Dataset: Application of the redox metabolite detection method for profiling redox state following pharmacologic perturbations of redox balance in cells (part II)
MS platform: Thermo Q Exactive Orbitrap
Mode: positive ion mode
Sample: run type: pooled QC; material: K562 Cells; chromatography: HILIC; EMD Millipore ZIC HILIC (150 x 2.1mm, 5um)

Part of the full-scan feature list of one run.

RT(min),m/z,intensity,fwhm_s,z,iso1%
12.14,130.159,6.5e5,53,-,-
12.14,284.196,6.1e5,24,1,14
12.14,164.920,2.7e5,20,-,-
12.14,383.399,2.2e5,138,1,25
12.18,484.975,2.7e5,24,-,-
12.22,189.159,6.7e5,15,1,9
12.25,506.943,3.1e5,24,1,25
12.40,128.953,4.0e5,33,-,-
12.54,133.097,2.5e5,22,-,-
12.58,74.096,2.9e6,74,-,-
12.58,116.070,3.3e5,24,-,-
12.62,146.165,9.8e6,63,-,-
12.62,130.159,6.3e5,44,-,-
12.62,158.165,4.7e5,306,-,-
12.73,142.948,2.8e5,120,-,-
12.76,243.964,6.5e5,20,1,8
12.76,304.023,2.6e5,20,1,22
12.76,302.989,2.4e5,26,-,-
12.76,320.000,2.4e5,20,-,-
12.80,464.940,2.3e5,15,1,14
12.98,118.086,2.0e6,26,-,-
13.16,164.930,2.1e5,363,-,-
13.27,128.953,5.3e5,33,-,-
13.34,146.165,9.6e6,85,-,-
13.34,118.086,2.4e6,18,-,-
13.34,130.159,6.0e5,123,-,-
13.56,147.113,1.2e6,9,-,-
13.60,130.086,6.5e5,18,-,-
13.64,344.058,1.9e5,13,-,-
13.67,322.076,4.9e5,13,1,15
13.71,137.071,2.8e6,26,1,7
14.18,175.119,5.4e7,22,1,6
14.18,219.082,5.8e5,22,1,8
14.18,349.230,3.6e5,13,1,13
14.18,112.112,3.3e5,192,1,12
14.18,238.114,3.0e5,22,1,16
14.18,237.080,2.2e5,24,-,-
14.22,74.096,2.9e6,66,-,-
14.22,118.086,2.8e6,59,-,-
14.22,197.101,1.4e6,22,-,-
